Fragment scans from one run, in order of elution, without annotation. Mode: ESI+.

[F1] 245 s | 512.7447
501.2354;100 | 501.7397;46 | 335.0283;21 | 279.0394;18 | 502.2404;11 | 280.0413;7 | 126.0224;7 | 219.0181;6 | 480.2830;5 | 237.0274;5 | 437.2160;4 | 261.0277;4 | 353.0400;4 | 380.2107;3 | 201.0062;3 | 201.1633;3 | 492.2385;3 | 91.0385;3

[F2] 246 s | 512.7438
501.2377;100 | 501.7371;57 | 335.0283;32 | 279.0391;21 | 502.2367;14 | 261.0259;10 | 503.2322;10 | 480.2751;10 | 201.0120;8 | 170.9937;8 | 492.2342;8 | 158.9962;7 | 280.0444;7 | 219.0201;7 | 127.0402;7 | 512.7433;6 | 353.0288;6 | 126.0219;6

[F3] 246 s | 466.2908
466.2916;100 | 420.2900;20 | 464.2193;14 | 195.1735;9 | 464.2577;9 | 124.0389;8 | 265.1735;8 | 215.1344;7 | 193.1248;6 | 133.1017;6 | 324.1595;6 | 422.2899;6 | 129.0741;6 | 288.1499;6 | 421.2738;5 | 119.0474;5 | 297.1141;5 | 463.2926;5

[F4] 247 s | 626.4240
626.4244;100 | 298.2107;17 | 216.1403;10 | 513.3351;9 | 542.6718;9 | 572.2939;9 | 213.1619;8 | 273.2165;8 | 365.0727;7 | 437.2038;7 | 133.0480;7 | 139.1095;7 | 386.1985;7 | 618.2161;7 | 225.2040;6 | 321.0954;6 | 605.2682;6 | 199.1885;6

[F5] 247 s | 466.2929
466.2896;100 | 464.2151;19 | 464.2840;17 | 151.1120;17 | 463.2564;16 | 420.2831;13 | 110.0673;11 | 86.0945;10 | 311.1673;10 | 111.0796;9 | 223.1747;9 | 399.1711;9 | 449.2704;9 | 236.1535;8 | 405.3038;8 | 148.0605;8 | 137.0477;7 | 345.1089;7

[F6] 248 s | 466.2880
466.2895;100 | 464.2965;45 | 133.1018;31 | 464.2181;26 | 463.3115;21 | 179.1081;13 | 411.3047;11 | 375.0994;10 | 180.1062;10 | 244.1416;10 | 299.2362;10 | 173.0984;10 | 303.1266;10 | 203.1018;9 | 205.1182;9 | 220.1304;9 | 160.1328;9 | 286.1293;9

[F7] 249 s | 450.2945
450.2958;100 | 448.2852;18 | 123.1155;12 | 293.2207;11 | 431.2277;11 | 246.2756;10 | 303.2101;8 | 318.2131;8 | 422.1360;8 | 84.0800;8 | 396.3132;7 | 436.7601;7 | 399.6595;7 | 311.2175;7 | 404.2904;7 | 442.7087;7 | 95.0493;7 | 218.0850;6

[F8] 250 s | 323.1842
323.1821;100 | 279.1925;53 | 280.1987;28 | 101.0565;13 | 99.0721;9 | 137.0969;8 | 292.1879;8 | 300.0960;8 | 155.0035;7 | 321.1685;7 | 279.1521;7 | 303.0726;7 | 321.2242;7 | 109.0643;7 | 219.1731;6 | 244.0582;6 | 315.7092;6 | 254.1170;6

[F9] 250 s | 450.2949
450.2965;100 | 404.2861;23 | 448.2694;17 | 447.2757;12 | 406.3199;12 | 211.1310;11 | 448.2122;10 | 110.0726;10 | 405.2906;7 | 369.2292;7 | 392.1680;6 | 431.2147;6 | 287.1625;6 | 354.1356;6 | 137.1016;5 | 208.1534;5 | 209.0184;5 | 435.3047;5

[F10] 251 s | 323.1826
323.1843;100 | 279.1918;49 | 300.1684;14 | 207.0842;13 | 306.2102;11 | 219.1228;8 | 131.0833;8 | 251.0733;8 | 219.0081;7 | 221.1797;7 | 313.7340;7 | 321.2246;7 | 281.1974;6 | 107.0849;6 | 259.1835;6 | 203.1561;6 | 179.0331;5 | 183.0758;5

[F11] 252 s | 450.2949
450.2964;100 | 109.1034;16 | 173.1190;15 | 119.0878;14 | 447.2716;14 | 448.2872;13 | 396.2084;12 | 135.1161;11 | 156.0787;11 | 118.0713;10 | 309.1804;10 | 233.8605;9 | 379.2276;9 | 172.0862;9 | 233.0423;8 | 268.0420;8 | 367.1736;8 | 81.0694;8

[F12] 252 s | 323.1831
323.1842;100 | 279.1924;29 | 277.2201;11 | 280.1900;9 | 214.0784;9 | 277.0696;8 | 279.2387;8 | 249.1448;8 | 243.1200;7 | 266.0958;6 | 315.6953;6 | 263.2413;6 | 251.1388;6 | 298.1219;6 | 321.1817;6 | 166.0890;6 | 262.1099;6 | 304.8376;6

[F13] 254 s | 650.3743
650.3739;100 | 158.0811;16 | 276.1056;7 | 514.3412;5 | 532.3474;4 | 336.1268;4 | 474.1762;3 | 632.3721;3 | 497.3236;3 | 122.0587;3 | 615.3502;3 | 202.0836;2 | 487.0873;2 | 599.2457;2 | 631.2686;2 | 633.3002;2 | 289.1942;2 | 385.3249;2

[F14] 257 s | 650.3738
650.3745;100 | 271.0571;15 | 514.3209;10 | 209.0899;10 | 445.2068;8 | 632.3645;8 | 158.0753;7 | 325.1234;7 | 371.0895;7 | 137.0607;7 | 167.0674;7 | 276.1127;7 | 646.8527;7 | 648.7801;7 | 632.2880;6 | 521.0755;6 | 228.1335;6 | 276.1488;6

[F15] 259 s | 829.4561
829.4613;100 | 473.3592;79 | 425.3487;47 | 455.3519;41 | 437.3357;40 | 141.0188;31 | 474.3624;25 | 159.1168;22 | 456.3433;21 | 284.1051;17 | 613.3701;14 | 133.0987;13 | 221.1562;13 | 631.3981;13 | 667.4092;13 | 825.3747;13 | 227.1010;13 | 497.3159;13

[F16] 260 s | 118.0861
118.0866;100 | 98.0029;8

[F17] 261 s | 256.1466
162.1144;100 | 107.0486;92 | 85.0280;73 | 171.0854;69 | 95.0825;62 | 88.0381;48 | 122.1111;46 | 134.0707;46 | 224.0988;44 | 141.0675;41 | 148.0888;38 | 196.1374;36 | 120.0576;34 | 117.0689;33 | 106.0043;32 | 254.0750;32 | 130.0711;31 | 214.0944;31

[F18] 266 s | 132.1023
86.0954;100 | 132.1046;52 | 122.0171;13 | 113.9659;11

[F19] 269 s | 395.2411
395.2405;100 | 393.2761;10 | 372.6727;8 | 373.1649;7 | 393.2404;6 | 357.6777;5 | 392.8979;5 | 386.6752;5 | 339.2227;5 | 279.2082;5 | 130.9796;4 | 141.0159;4 | 359.2752;4 | 393.1429;4 | 336.2411;4 | 372.1818;4 | 182.9697;4 | 352.2277;4

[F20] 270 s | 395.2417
395.2416;100 | 393.2793;31 | 389.1296;14 | 230.1578;13 | 381.6768;13 | 357.2506;13 | 376.2653;13 | 200.0717;12 | 279.1906;12 | 372.1774;11 | 393.2253;11 | 149.1029;10 | 264.1291;10 | 375.2790;10 | 132.0845;9 | 123.1164;9 | 137.0821;9 | 237.1368;9

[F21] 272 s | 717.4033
355.2647;100 | 373.2739;82 | 391.2820;80 | 374.2819;44 | 571.3446;30 | 356.2672;29 | 392.2870;19 | 697.0153;18 | 240.1026;16 | 319.2364;14 | 566.2152;14 | 197.0641;13 | 247.0888;13 | 547.0139;13 | 97.0635;13 | 183.1145;13 | 341.3668;13 | 331.1041;12

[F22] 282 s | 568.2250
545.2068;100 | 527.1960;43 | 411.2222;38 | 546.2090;25 | 447.2397;22 | 429.2284;16 | 412.2272;14 | 430.2411;12 | 393.2112;12 | 543.1913;11 | 528.1962;11 | 547.2080;8 | 373.2771;7 | 509.1837;7 | 427.2233;6 | 465.2451;6 | 491.1784;6 | 463.2394;6

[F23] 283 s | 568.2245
545.2090;100 | 527.1971;56 | 411.2198;51 | 429.2347;27 | 447.2434;21 | 412.2218;21 | 393.2127;18 | 546.2180;17 | 509.1919;15 | 547.2007;14 | 543.1967;13 | 463.2300;11 | 465.2493;10 | 528.2023;9 | 448.2435;9 | 355.2678;7 | 529.1927;7 | 430.2447;6

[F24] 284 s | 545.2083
545.2079;100 | 527.1940;66 | 411.2192;47 | 507.5033;36 | 393.2100;36 | 392.2901;32 | 447.2403;27 | 355.2625;25 | 429.2407;24 | 462.2042;23 | 542.2635;21 | 543.3270;20 | 486.2187;19 | 543.1704;19 | 321.9286;17 | 528.2012;17 | 510.1900;16 | 529.1920;16

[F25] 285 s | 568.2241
545.2059;100 | 411.2225;92 | 527.1986;77 | 429.2365;55 | 546.2120;47 | 447.2456;40 | 393.2099;25 | 528.2014;25 | 547.2081;24 | 412.2246;23 | 509.1878;23 | 448.2468;18 | 465.2515;15 | 430.2337;14 | 413.2211;13 | 529.2040;13 | 566.2736;12 | 544.1954;12

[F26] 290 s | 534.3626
534.3639;100 | 176.0915;11 | 516.3486;7 | 122.0600;5 | 144.0650;3 | 140.0675;3 | 236.1128;3 | 498.3367;3 | 175.1499;2 | 381.3135;2 | 517.3491;2 | 353.2452;2 | 515.2605;2 | 531.3818;2 | 121.0666;2 | 142.9445;2 | 386.1983;2 | 508.2408;2

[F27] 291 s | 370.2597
355.2614;100 | 370.2583;49 | 353.2436;30 | 209.1511;18 | 149.1320;18 | 119.0876;12 | 277.2029;11 | 213.1652;11 | 237.1693;11 | 173.1337;10 | 199.1440;9 | 191.1402;9 | 247.1686;9 | 259.1671;8 | 261.1874;8 | 267.1801;8 | 135.1220;7 | 368.2443;7

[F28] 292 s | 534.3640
534.3657;100 | 176.0931;10 | 516.3475;9 | 353.2347;6 | 532.3637;6 | 142.9355;6 | 531.3554;6 | 229.1179;5 | 349.1218;5 | 241.9904;4 | 532.3319;4 | 414.1702;4 | 486.3154;4 | 531.3223;4 | 170.0926;4 | 364.2325;4 | 145.1058;4 | 440.7126;4

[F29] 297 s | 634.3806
634.3790;100 | 616.3667;12 | 632.3255;6 | 516.3481;5 | 618.2590;5 | 421.3341;5 | 158.0818;4 | 599.2633;4 | 176.0926;4 | 386.2003;3 | 171.0919;3 | 412.3018;3 | 466.6803;3 | 140.0661;3 | 312.2224;3 | 423.1819;3 | 428.7806;3 | 611.8178;3

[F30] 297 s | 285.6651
224.1270;100 | 242.1411;89 | 260.1444;59 | 233.1319;45 | 272.1548;30 | 81.0688;25 | 206.1174;25 | 251.1387;24 | 251.1617;24 | 254.1506;18 | 269.1555;17 | 188.1144;17 | 257.7827;16 | 196.0964;16 | 191.1065;15 | 95.0858;13 | 157.1078;12 | 249.1165;12

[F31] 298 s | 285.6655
251.1436;100 | 260.1445;89 | 224.1260;66 | 242.1367;49 | 272.1571;42 | 215.1226;39 | 206.1150;30 | 233.1295;29 | 263.1418;29 | 225.1288;24 | 261.1429;23 | 184.0938;19 | 182.0795;19 | 203.0612;18 | 233.1050;15 | 276.1364;15 | 252.1495;15 | 273.1169;15

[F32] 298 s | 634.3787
634.3801;100 | 276.1083;12 | 616.3759;11 | 158.0818;10 | 218.1040;4 | 516.3602;4 | 617.3776;4 | 498.3363;3 | 517.3546;3 | 176.0937;3 | 631.4021;2 | 295.2211;2 | 480.3267;2 | 140.0731;2 | 367.2158;2 | 429.2350;2 | 447.2383;2 | 632.4244;2

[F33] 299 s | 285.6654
251.1424;100 | 215.1208;75 | 224.1244;58 | 260.1474;55 | 206.1204;35 | 261.1414;32 | 242.1369;28 | 254.1456;22 | 272.1507;21 | 225.1323;19 | 215.0485;15 | 203.1004;15 | 230.1691;14 | 239.1204;13 | 255.9931;12 | 172.0839;12 | 184.0956;12 | 209.1041;12

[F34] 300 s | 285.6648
224.1262;100 | 233.1301;80 | 251.1408;77 | 215.1222;56 | 242.1343;40 | 260.1471;34 | 272.1536;32 | 121.1013;24 | 263.1503;22 | 140.9978;22 | 269.1476;20 | 95.0877;19 | 194.1129;18 | 157.0649;17 | 211.1183;17 | 176.0809;17 | 86.1006;14 | 209.1239;14

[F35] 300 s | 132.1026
86.0963;100 | 132.1046;89 | 115.0898;16 | 87.0989;10 | 122.0161;8

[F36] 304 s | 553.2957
553.2941;100 | 463.2141;24 | 550.3444;22 | 551.3392;18 | 145.1024;17 | 429.2491;14 | 355.2550;14 | 473.3104;14 | 397.2964;13 | 551.2159;13 | 464.2124;13 | 390.2610;13 | 414.0388;13 | 446.1924;13 | 494.7360;12 | 121.1038;12 | 389.1832;12 | 241.1480;11

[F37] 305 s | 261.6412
241.1280;100 | 250.1328;46 | 232.1237;44 | 223.1182;29 | 178.0976;21 | 199.0650;12 | 226.1880;10 | 159.0331;10 | 222.8011;9 | 181.0871;9 | 150.0634;9 | 161.0589;9 | 225.1611;8 | 241.1876;8 | 230.1193;8 | 132.0927;7 | 218.0851;7 | 125.0952;7

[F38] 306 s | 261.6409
232.1234;100 | 241.1288;88 | 250.1326;58 | 214.1160;26 | 184.1026;17 | 259.1413;17 | 144.0733;14 | 217.1082;14 | 176.0805;14 | 195.1070;14 | 215.1002;14 | 90.0422;13 | 182.1014;12 | 213.1728;12 | 232.0506;11 | 130.0636;11 | 163.0740;11 | 236.1059;11

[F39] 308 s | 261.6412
241.1283;100 | 250.1346;53 | 223.1129;28 | 232.1205;15 | 169.0712;14 | 191.1000;14 | 205.1084;14 | 214.1145;14 | 236.0508;14 | 123.0097;14 | 196.1043;14 | 200.1094;13 | 240.1163;13 | 145.0987;10 | 157.1023;10 | 175.0890;10 | 239.1233;10 | 151.0733;9

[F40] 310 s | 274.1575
224.1267;100 | 272.1573;77 | 263.1495;48 | 242.1342;42 | 241.1127;38 | 251.1380;35 | 233.1278;34 | 161.1346;33 | 262.8154;30 | 227.1841;30 | 189.1659;27 | 223.1093;27 | 234.1389;27 | 141.0579;25 | 202.1247;25 | 205.1025;24 | 206.1078;24 | 225.1137;24

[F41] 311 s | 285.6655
224.1251;100 | 272.1556;81 | 233.1274;69 | 263.1521;46 | 215.1208;36 | 260.1465;31 | 254.1467;19 | 274.1580;19 | 251.1405;15 | 196.0937;14 | 206.1158;12 | 242.1346;11 | 95.0856;11 | 245.1383;8 | 225.1278;8 | 85.0650;7 | 236.1365;6 | 197.1147;6

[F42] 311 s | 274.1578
215.1170;100 | 272.1575;77 | 233.1303;76 | 225.1309;57 | 263.1493;57 | 224.1254;53 | 242.1375;50 | 254.1455;37 | 200.1174;31 | 165.0648;27 | 260.1440;25 | 271.1168;25 | 233.2420;24 | 255.1570;24 | 159.1192;23 | 206.1163;23 | 85.0643;21 | 145.1106;21

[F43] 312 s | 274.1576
224.1259;100 | 215.1228;70 | 233.1345;62 | 272.1591;37 | 206.1101;26 | 263.1515;23 | 245.1382;22 | 196.0930;19 | 194.0951;18 | 190.0934;17 | 181.0896;17 | 125.0471;17 | 164.0818;16 | 85.0630;15 | 180.0815;15 | 213.1539;15 | 260.1417;15 | 160.0662;14

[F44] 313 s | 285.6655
224.1258;100 | 233.1310;74 | 272.1548;60 | 263.1501;37 | 215.1208;26 | 242.1356;22 | 274.1566;22 | 206.1142;19 | 81.0709;14 | 260.1505;13 | 283.1627;12 | 251.1426;9 | 217.1166;8 | 245.1432;7 | 236.1479;6 | 202.1155;6 | 254.1462;6 | 164.0822;6

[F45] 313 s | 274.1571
272.1545;100 | 224.1256;33 | 263.1507;25 | 233.1330;24 | 274.1560;22 | 215.1183;20 | 272.1012;19 | 262.8628;16 | 233.1531;15 | 253.0528;14 | 81.0682;14 | 264.1429;13 | 206.1195;12 | 250.1445;12 | 131.9748;12 | 170.1087;12 | 232.0987;11 | 259.0313;11

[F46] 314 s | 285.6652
224.1246;100 | 233.1293;77 | 263.1517;53 | 272.1563;51 | 215.1214;35 | 274.1562;16 | 206.1151;14 | 254.1405;13 | 260.1464;12 | 262.8447;11 | 196.0968;10 | 187.0893;9 | 245.1398;9 | 183.0868;8 | 251.1438;8 | 107.0883;8 | 161.1331;8 | 200.1146;7

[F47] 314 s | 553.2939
553.2935;100 | 85.0279;8 | 331.1885;4 | 130.0858;3 | 144.1015;3 | 392.2717;3 | 122.0274;3 | 145.1040;2 | 201.1649;2 | 332.1946;2 | 534.3514;2 | 164.0410;2 | 161.1325;2 | 465.2550;2 | 187.1497;1 | 191.1130;1 | 538.3516;1 | 527.2271;1

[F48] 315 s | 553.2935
553.2936;100 | 85.0269;7 | 144.1001;5 | 130.0832;5 | 187.1468;4 | 274.1139;4 | 445.2032;4 | 131.0885;4 | 331.1905;3 | 122.0248;3 | 164.0377;3 | 509.2166;3 | 135.1161;3 | 145.1013;3 | 79.0541;3 | 529.2410;3 | 551.3490;2 | 243.1396;2

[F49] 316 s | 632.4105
632.4112;100 | 447.2420;27 | 429.2307;10 | 465.2551;9 | 614.8311;6 | 391.2981;6 | 622.4050;6 | 345.1409;6 | 235.1810;5 | 428.2619;5 | 448.2407;5 | 614.3300;5 | 615.3433;5 | 355.2571;4 | 398.7077;4 | 437.9130;4 | 213.1551;4 | 410.2481;4

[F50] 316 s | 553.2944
553.2919;100 | 130.0886;9 | 144.1029;7 | 331.1853;7 | 183.0656;5 | 136.0393;5 | 245.1185;4 | 131.0837;4 | 229.1520;4 | 243.1403;4 | 147.1174;4 | 151.0794;4 | 376.2477;4 | 129.1006;4 | 183.1170;3 | 426.2335;3 | 445.1997;3 | 216.1207;3

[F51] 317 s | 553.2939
553.2933;100 | 527.2305;8 | 475.3423;6 | 445.1990;4 | 550.3464;3 | 135.1163;3 | 274.1135;3 | 515.3355;3 | 509.2144;3 | 510.2445;3 | 551.3038;3 | 193.1231;2 | 551.3596;2 | 550.3956;2 | 331.1917;2 | 102.0619;2 | 233.0821;2 | 483.2775;2

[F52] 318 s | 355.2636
355.2682;100 | 159.1172;38 | 271.1684;37 | 225.1721;30 | 353.2395;30 | 297.1866;28 | 133.1005;27 | 207.1424;27 | 135.1269;25 | 223.1469;24 | 147.1175;23 | 253.1634;23 | 326.6683;23 | 337.2665;22 | 157.1024;17 | 202.1092;17 | 245.1511;15 | 123.0798;15

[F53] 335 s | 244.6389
242.1364;100 | 233.1308;87 | 224.1266;60 | 215.1221;14 | 206.1149;10 | 183.0835;7 | 197.1121;7 | 191.0996;6 | 81.0686;6 | 184.1247;5 | 170.0813;5 | 203.1014;4 | 177.0870;4 | 239.1801;4 | 169.0713;4 | 199.0638;3 | 107.0848;3 | 210.1076;3

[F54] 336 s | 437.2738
355.2606;100 | 356.2646;44 | 409.1816;18 | 427.1896;16 | 267.2116;16 | 410.1908;15 | 276.1928;15 | 357.2733;15 | 429.1997;14 | 374.2905;14 | 429.2285;12 | 121.1004;11 | 428.1888;10 | 363.1341;10 | 407.1666;10 | 425.1754;8 | 425.1994;8 | 123.0773;8

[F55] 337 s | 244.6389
242.1364;100 | 224.1256;70 | 233.1306;60 | 215.1199;14 | 170.0813;10 | 206.1129;9 | 183.0886;8 | 162.0788;4 | 191.1046;4 | 203.0922;4 | 197.1050;4 | 119.0845;4 | 145.0997;3 | 196.1056;3

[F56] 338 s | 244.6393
242.1353;100 | 233.1304;77 | 224.1245;50 | 81.0696;9 | 215.1209;8 | 206.1145;8 | 169.0715;8 | 170.0788;5 | 217.0840;5 | 177.0851;5 | 234.1285;4 | 93.0704;4 | 144.0935;4 | 191.1037;4 | 142.0510;4 | 128.0590;3

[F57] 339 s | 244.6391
242.1352;100 | 233.1305;63 | 224.1235;26 | 215.1181;10 | 234.1339;7 | 243.1380;5 | 170.0759;4

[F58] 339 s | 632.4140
355.2630;100 | 632.4144;76 | 465.2473;50 | 447.2324;23 | 466.2560;20 | 623.4128;18 | 429.2307;15 | 483.2685;15 | 357.2699;13 | 147.1191;13 | 373.2742;13 | 374.2474;11 | 356.2668;11 | 291.1100;10 | 479.2165;10 | 161.1918;9 | 393.2169;9 | 412.2285;9

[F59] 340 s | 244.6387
242.1361;100 | 233.1321;66 | 224.1245;32 | 215.1195;11 | 206.1134;7 | 243.1387;5 | 234.1268;4 | 176.0804;4 | 194.1001;4 | 185.0494;3 | 170.0776;3 | 241.1275;3

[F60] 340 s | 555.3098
555.3083;100 | 333.2051;14 | 85.0269;8 | 553.3397;8 | 355.2609;8 | 394.3077;8 | 356.2766;7 | 553.2441;6 | 552.2045;6 | 489.6702;5 | 364.2448;5 | 427.2697;5 | 378.2625;4 | 144.1070;4 | 215.1737;4 | 437.3611;4 | 119.0882;4 | 134.0869;4

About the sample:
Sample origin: Mus musculus
Acquired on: maXis
Preparation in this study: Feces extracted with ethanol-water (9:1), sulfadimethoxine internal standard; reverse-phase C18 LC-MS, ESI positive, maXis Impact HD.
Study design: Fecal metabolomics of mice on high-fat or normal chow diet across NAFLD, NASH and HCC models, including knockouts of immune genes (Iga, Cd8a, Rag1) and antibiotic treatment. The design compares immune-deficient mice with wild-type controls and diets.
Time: 6 months
Strain: C57Bl/6
Extract: ethanol-water (9:1)
Antibiotics: none
Material: feces
Health: NASH, HCC
Treatment: normal chow diet
Method: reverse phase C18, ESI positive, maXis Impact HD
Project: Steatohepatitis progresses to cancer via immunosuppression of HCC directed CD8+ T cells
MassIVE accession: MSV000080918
